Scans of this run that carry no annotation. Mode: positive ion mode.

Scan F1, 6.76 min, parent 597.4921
dominant [over 50%]: 300.2900
major [15 to 50%]: 415.2542; 133.0858; 301.2915; 177.1106
minor [4 to 15%]: 221.1381; 309.2767; 315.2893; 299.2554; 271.2646; 595.4214; 581.3733; 105.0695; 265.1635

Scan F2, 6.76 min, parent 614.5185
dominant [over 50%]: 597.4573
major [15 to 50%]: 598.4614; 415.2552; 177.1114; 133.0852
minor [4 to 15%]: 416.2548; 221.1377; 271.2633; 141.1121; 315.2944; 371.2331; 309.1894; 509.4011; 327.2014

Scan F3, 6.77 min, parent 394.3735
dominant [over 50%]: 195.1231; 377.3236
major [15 to 50%]: 133.0846
minor [4 to 15%]: 378.3301; 196.1243; 177.1125; 127.1518; 351.2150; 379.3297; 333.2918; 151.0974; 353.1712; 131.0826; 189.0024

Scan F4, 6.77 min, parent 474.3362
dominant [over 50%]: 377.3257
major [15 to 50%]: 378.3312
minor [4 to 15%]: 255.2333; 373.2096; 315.1748; 177.1115; 394.3470; 195.1252; 133.0856; 163.0723; 456.3560; 139.9879; 157.1076; 166.0874

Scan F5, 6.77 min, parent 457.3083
dominant [over 50%]: 377.3255
major [15 to 50%]: 378.3284; 133.0844; 195.1202
minor [4 to 15%]: 455.2817; 271.2637; 395.1744; 196.1270; 455.3391; 380.3392; 294.2289; 125.0799; 129.0532; 134.0929

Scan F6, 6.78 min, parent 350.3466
dominant [over 50%]: 151.0962
major [15 to 50%]: 133.0856; 333.2960
minor [4 to 15%]: 152.1008; 334.2993; 153.1039; 190.0837; 113.1262; 147.0783; 147.1193; 271.2504; 202.1265; 127.1485; 307.2645

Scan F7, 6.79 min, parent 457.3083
dominant [over 50%]: 377.3267
major [15 to 50%]: 195.1223; 378.3299; 133.0858
minor [4 to 15%]: 457.3113; 151.0958; 177.1065; 271.2592; 183.2135; 395.1805; 455.3354; 196.1368; 239.1654; 119.0929

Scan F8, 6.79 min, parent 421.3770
dominant [over 50%]: 259.1538; 213.0749; 217.0333; 185.0801; 273.0962; 329.1583; 239.1496
major [15 to 50%]: 129.0188; 111.0062; 157.0137; 177.1126; 361.2206; 133.0851; 330.1618

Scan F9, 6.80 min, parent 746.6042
dominant [over 50%]: 729.5356
major [15 to 50%]: 547.3287; 730.5450; 133.0854; 425.2151; 283.2636; 221.1403; 548.3308; 177.1090; 731.5384; 739.9822; 717.9607; 353.2251; 738.9773

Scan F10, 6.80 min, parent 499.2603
dominant [over 50%]: 177.0906
major [15 to 50%]: 105.0337; 178.0942; 377.1970; 446.3262
minor [4 to 15%]: 479.3943; 206.1344; 423.4039; 166.0838; 123.0423; 356.2631; 435.3434; 149.1373; 222.1358

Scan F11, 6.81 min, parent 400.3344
dominant [over 50%]: 185.0811; 259.1536; 157.0133; 217.0338
major [15 to 50%]: 129.0178; 273.0977; 213.0748; 139.0025
minor [4 to 15%]: 111.0077; 361.2235; 269.1380; 287.1490; 281.2473; 260.1544

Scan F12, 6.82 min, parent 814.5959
dominant [over 50%]: 255.2309
major [15 to 50%]: 797.5231; 283.2637; 805.0239
minor [4 to 15%]: 256.2350; 284.2692; 133.0895; 798.5278; 227.1327; 805.5154; 806.0195; 799.5316; 808.0041; 131.0643

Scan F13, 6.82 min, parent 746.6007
dominant [over 50%]: 729.5404; 283.2665; 547.3273; 133.0848
major [15 to 50%]: 221.1364; 177.1129; 742.4633; 265.1697; 711.4601; 744.5070; 163.0285; 481.2676; 310.2758; 240.1534

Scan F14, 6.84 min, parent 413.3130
dominant [over 50%]: 211.2081; 133.1024; 189.1308; 395.3683
major [15 to 50%]: 111.1185; 145.0981; 186.0840; 173.1338; 201.1653; 201.1156; 216.1991; 234.1920; 279.2719; 370.3286

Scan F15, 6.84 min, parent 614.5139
dominant [over 50%]: 597.4556; 415.2542
major [15 to 50%]: 598.4636; 315.2938; 133.0863; 221.1409; 283.2656; 177.1083
minor [4 to 15%]: 327.1945; 134.0893; 227.2315; 265.1650; 309.1874; 271.2631

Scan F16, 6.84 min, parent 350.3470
dominant [over 50%]: 151.0954
major [15 to 50%]: 333.2996
minor [4 to 15%]: 133.0849; 127.1472; 152.1005; 115.0868; 183.2074; 153.0964; 334.3065; 97.0982; 107.0748; 211.1800; 243.1325

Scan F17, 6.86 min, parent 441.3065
dominant [over 50%]: 239.1485; 422.3574; 133.0865
major [15 to 50%]: 421.3527; 255.2337; 438.8393; 177.1094; 195.1245; 272.2761; 240.1500; 423.3599; 271.2142; 273.2644; 135.1155

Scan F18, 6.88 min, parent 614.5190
dominant [over 50%]: 415.2527; 597.4573
major [15 to 50%]: 598.4658; 133.0865; 177.1124; 416.2570; 221.1392
minor [4 to 15%]: 525.2853; 353.2187; 309.1907; 599.4698; 310.2816; 309.2758; 141.1145

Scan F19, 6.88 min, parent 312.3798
dominant [over 50%]: 111.1152; 149.0610; 227.2387
major [15 to 50%]: 228.2443; 135.0431; 125.1342; 150.0321; 105.0336; 121.1008; 310.3424; 167.1051; 185.0789; 221.1915; 161.0973

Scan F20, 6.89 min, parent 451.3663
dominant [over 50%]: 415.3203
major [15 to 50%]: 433.3335; 397.3127; 416.3260
minor [4 to 15%]: 434.3342; 435.3642; 398.3125; 373.3076; 273.2625; 157.1100; 399.3026; 431.3239; 282.1601; 285.1816

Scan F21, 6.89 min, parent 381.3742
dominant [over 50%]: 105.0718; 145.1015; 255.2213; 147.1162; 275.2687
major [15 to 50%]: 173.1321; 161.1301; 95.0872; 117.0698; 337.3598; 125.1078; 193.1936; 115.0650; 362.2961

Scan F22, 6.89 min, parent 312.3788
dominant [over 50%]: 149.0571; 149.0230
major [15 to 50%]: 156.1396; 227.2388; 111.1137; 294.1777; 107.9778; 110.0578; 310.2758; 269.2827; 125.1377; 253.1824; 310.3388; 296.2964

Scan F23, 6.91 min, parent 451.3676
dominant [over 50%]: 415.3196; 433.3294
major [15 to 50%]: 397.3087; 434.3309; 95.0865
minor [4 to 15%]: 373.3114; 379.2990; 416.3210; 398.3116; 227.2001; 369.3117; 315.2627; 435.3312; 432.3193

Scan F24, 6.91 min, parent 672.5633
dominant [over 50%]: 173.1542; 231.1953; 115.1144; 656.5054; 655.4910
major [15 to 50%]: 283.1796; 233.1780; 289.2353; 309.2821; 347.2800; 238.1610; 255.2365; 311.2817; 256.2253

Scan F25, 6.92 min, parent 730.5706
dominant [over 50%]: 255.2296
major [15 to 50%]: 256.2339; 283.2638; 727.9579; 276.1577; 227.1256; 265.1638; 133.0849; 719.4431; 441.2716
minor [4 to 15%]: 295.1743; 331.1716; 349.1798; 576.3939

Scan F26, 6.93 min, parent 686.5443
dominant [over 50%]: 255.2314
major [15 to 50%]: 177.1152; 283.2630; 669.4788
minor [4 to 15%]: 675.9185; 415.2284; 670.4836; 676.4333; 309.2757; 133.0852; 256.2391; 393.2144; 401.2104; 397.2242

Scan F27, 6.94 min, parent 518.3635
dominant [over 50%]: 421.3534; 438.3789; 422.3553
major [15 to 50%]: 177.0905
minor [4 to 15%]: 239.1489; 105.0328; 423.3610; 377.1964; 439.3851; 271.2650; 316.2861; 178.0933; 293.1216; 211.1223

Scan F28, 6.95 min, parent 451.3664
dominant [over 50%]: 415.3204
major [15 to 50%]: 433.3321; 419.3159; 416.3218; 373.3095; 397.3120
minor [4 to 15%]: 398.3131; 434.3343; 420.3200; 315.2676; 379.2957; 247.2426; 399.3170; 129.0736

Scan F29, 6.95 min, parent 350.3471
dominant [over 50%]: 151.0959
major [15 to 50%]: 133.0860; 333.2963; 134.0872
minor [4 to 15%]: 152.1001; 129.0532; 113.1339; 145.1006; 347.7251; 109.9849; 128.8884; 312.2577; 334.2994; 107.0728

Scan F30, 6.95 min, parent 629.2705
dominant [over 50%]: 255.2354; 175.0936; 163.0734; 284.2617; 256.2391; 446.3710; 283.2621; 427.3634; 309.2765; 626.4567
major [15 to 50%]: 159.1376; 177.1357; 312.1652; 379.2466

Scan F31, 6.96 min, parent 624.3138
dominant [over 50%]: 163.0753
major [15 to 50%]: 255.2326; 105.0331; 621.4437; 164.0790; 369.1334; 445.3760
minor [4 to 15%]: 133.0901; 427.3468; 221.1143; 485.2906; 312.2928; 390.9862; 529.7512

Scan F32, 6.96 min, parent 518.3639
dominant [over 50%]: 421.3516
major [15 to 50%]: 438.3802; 422.3561; 177.0886
minor [4 to 15%]: 439.3803; 239.1484; 177.1127; 423.3553
trace [up to 4%]: 315.2892; 233.1739; 133.0852; 240.1534; 281.2534; 221.1355

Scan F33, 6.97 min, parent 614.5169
dominant [over 50%]: 597.4562
major [15 to 50%]: 598.4667; 531.3776; 315.2871; 177.1133; 310.2794; 271.2562; 599.4666; 600.4706; 221.1454; 309.1877; 488.3701; 133.0877; 309.2781

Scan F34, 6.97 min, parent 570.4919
dominant [over 50%]: 553.4310; 554.4334
major [15 to 50%]: 487.3604; 488.3610; 177.1144; 133.0867; 221.1387
minor [4 to 15%]: 183.2145; 371.2281; 489.3702; 271.2643; 309.1936; 443.3359; 315.2882

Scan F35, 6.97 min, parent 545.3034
dominant [over 50%]: 465.3778; 142.9382
major [15 to 50%]: 239.0824; 289.2120; 441.3096; 509.3810; 543.3759; 271.2620; 229.1417; 320.7143; 255.2379; 174.0822; 397.3031; 521.1743

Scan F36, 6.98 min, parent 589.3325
dominant [over 50%]: 469.3493; 142.9383; 485.3440
major [15 to 50%]: 239.0868; 510.4346; 470.3526; 546.3595; 465.3128; 551.3621; 509.3480; 569.3698; 425.3143; 269.1759; 309.2785

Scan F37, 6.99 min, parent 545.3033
dominant [over 50%]: 465.3762
major [15 to 50%]: 283.1741; 442.3226; 271.2664; 466.3862; 441.3225; 177.1143; 543.3598; 133.0864; 227.1318; 337.2770; 350.2321
minor [4 to 15%]: 315.1578; 315.3005

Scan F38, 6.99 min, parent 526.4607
dominant [over 50%]: 509.4044
major [15 to 50%]: 510.4076; 327.2020; 133.0848; 443.3342
minor [4 to 15%]: 221.1370; 315.2907; 177.1132; 265.1646; 271.2619; 511.4129; 444.3366; 227.2375; 309.1956

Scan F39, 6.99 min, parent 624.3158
dominant [over 50%]: 163.0754
major [15 to 50%]: 105.0326; 164.0784; 487.3624
minor [4 to 15%]: 221.1181; 369.1327; 337.1007; 310.3144; 622.4059; 370.1370; 621.4373; 427.2334; 241.2083; 269.1555

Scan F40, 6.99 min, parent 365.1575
dominant [over 50%]: 251.0474
major [15 to 50%]: 252.0492; 243.0989; 244.0977; 328.2602; 321.1559; 158.9947; 257.1013; 327.2488; 147.0734; 195.1218; 151.0933; 197.2298; 230.0515

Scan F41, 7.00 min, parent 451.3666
dominant [over 50%]: 415.3210; 433.3309
major [15 to 50%]: 397.3089; 416.3224
minor [4 to 15%]: 255.2342; 373.3116; 434.3328; 417.3220; 189.0892; 435.3345; 374.3148; 369.2995; 145.0999; 173.0959

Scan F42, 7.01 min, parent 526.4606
dominant [over 50%]: 509.4053
major [15 to 50%]: 327.2012; 510.4093; 177.1115; 133.0860; 271.2622; 221.1395
minor [4 to 15%]: 328.1985; 511.4089; 239.1484; 421.3540; 195.1413; 309.1877; 315.2856

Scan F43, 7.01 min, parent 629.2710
dominant [over 50%]: 513.3806; 261.1106; 547.3508; 106.0385; 430.3718; 163.0739; 627.3076; 370.1338; 529.3787
major [15 to 50%]: 353.2673; 622.9338; 307.1913; 384.2499; 177.1153

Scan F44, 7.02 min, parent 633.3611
dominant [over 50%]: 513.3737; 630.2385
major [15 to 50%]: 133.0873; 631.4492; 177.1129; 239.0855; 631.4142; 221.1426; 514.3802; 553.3641; 553.4294; 142.9382; 631.2369; 529.3716

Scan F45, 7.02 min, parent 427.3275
dominant [over 50%]: 189.1255; 411.3568; 393.3397; 199.1329; 131.0848; 173.0110; 123.1176; 126.1316; 171.1111; 253.1635; 382.3659; 383.1555; 96.0881; 111.1199

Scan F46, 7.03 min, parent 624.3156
dominant [over 50%]: 163.0748
major [15 to 50%]: 221.1136; 105.0329; 233.0697; 370.1385
minor [4 to 15%]: 431.3073; 369.1364; 222.1207; 325.2089; 189.0481; 427.1804; 605.9246; 164.0781; 621.4211

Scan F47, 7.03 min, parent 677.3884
dominant [over 50%]: 557.4019; 558.4034; 365.1369; 239.0853
major [15 to 50%]: 675.4632; 265.1000; 337.1069; 577.4286; 597.3987; 331.1685; 576.4188; 575.4129; 151.0371; 513.3745

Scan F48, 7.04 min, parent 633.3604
dominant [over 50%]: 513.3740; 553.4301
major [15 to 50%]: 133.0870; 554.4359; 622.9355; 631.4438; 630.2369; 177.1106; 199.1234; 625.9244; 625.4211; 514.3785; 142.9379; 623.4387

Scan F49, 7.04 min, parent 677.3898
dominant [over 50%]: 557.4012
major [15 to 50%]: 558.4060; 239.0853
minor [4 to 15%]: 365.1372; 559.4106; 576.4200; 675.4562; 575.4072; 142.9395; 265.1649; 309.1266; 243.1181; 577.4179; 283.1132

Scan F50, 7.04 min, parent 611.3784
dominant [over 50%]: 531.3856
major [15 to 50%]: 532.3910; 609.4431
minor [4 to 15%]: 395.3670; 600.9218; 221.1359; 601.4292; 133.0868; 603.4036; 177.1114; 528.4389; 601.9254; 254.1384; 533.3850

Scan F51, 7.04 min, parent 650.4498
dominant [over 50%]: 570.4581
major [15 to 50%]: 571.4598; 553.4297; 575.4125
minor [4 to 15%]: 554.4360; 365.1413; 572.4609; 648.4027; 177.1137; 271.2615; 310.2737; 338.1074
trace [up to 4%]: 371.2344; 647.3652

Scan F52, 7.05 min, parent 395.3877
dominant [over 50%]: 377.3255; 195.1229
major [15 to 50%]: 145.0998; 133.0871; 378.3282; 159.1162; 147.1167
minor [4 to 15%]: 177.1110; 105.0689; 135.1158; 196.1269; 199.1483; 271.2600; 160.1197

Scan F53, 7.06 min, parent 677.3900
dominant [over 50%]: 557.4009
major [15 to 50%]: 558.4015; 597.4561; 337.1075; 576.4212; 365.1337; 283.1122; 575.4081; 309.1279
minor [4 to 15%]: 577.4169; 675.4534; 239.0846; 117.0914; 598.4614

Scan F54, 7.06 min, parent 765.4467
dominant [over 50%]: 645.4553; 664.4669; 665.4711
major [15 to 50%]: 663.4641; 646.4564; 666.4801; 685.5140; 243.1172; 195.0607; 354.9958; 239.0818
minor [4 to 15%]: 279.0829; 647.4683; 762.4561

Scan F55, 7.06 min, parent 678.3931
dominant [over 50%]: 557.4008; 558.4010; 597.4587
major [15 to 50%]: 675.4297; 221.1376; 337.1064; 283.1116; 142.9413; 676.4405; 577.4257; 675.4653; 365.1382; 239.0893; 284.2614

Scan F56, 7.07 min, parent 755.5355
dominant [over 50%]: 658.5087; 663.4656
major [15 to 50%]: 659.5139
minor [4 to 15%]: 661.5185; 265.1683; 660.5176; 233.0647; 411.3248; 309.2780; 357.9161; 391.1514; 100.1109; 206.8086; 335.8972

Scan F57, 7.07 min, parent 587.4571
dominant [over 50%]: 578.9133; 133.0842
major [15 to 50%]: 536.3875; 579.4058; 538.8766; 579.9145; 541.3445; 177.1119; 541.8416; 581.8864; 536.8957; 539.3776; 256.2643; 283.1730

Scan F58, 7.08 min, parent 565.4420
dominant [over 50%]: 557.4011; 556.8963; 516.8629; 514.3745
major [15 to 50%]: 517.3574; 133.0874; 557.9044; 515.3924; 286.2795; 519.3350; 559.3751; 422.3614; 563.3579; 558.3968

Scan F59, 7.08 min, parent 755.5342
dominant [over 50%]: 658.5102; 663.4641
major [15 to 50%]: 659.5136
minor [4 to 15%]: 570.3612; 277.0936; 660.5192; 641.4838; 704.4512; 443.2682; 432.3072; 485.7420; 724.1108; 752.4785; 309.8874

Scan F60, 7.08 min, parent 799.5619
dominant [over 50%]: 707.4875; 702.5369; 703.5390
major [15 to 50%]: 704.5352; 405.2401
minor [4 to 15%]: 321.3103; 325.2717; 177.1151; 320.3140; 277.0970; 443.1971; 708.4925; 788.7389; 257.1433

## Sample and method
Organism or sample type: Homo sapiens
MS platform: maXis
Preparation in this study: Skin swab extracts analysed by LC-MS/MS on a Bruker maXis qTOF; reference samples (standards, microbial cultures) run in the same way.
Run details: material: skin swab
Title: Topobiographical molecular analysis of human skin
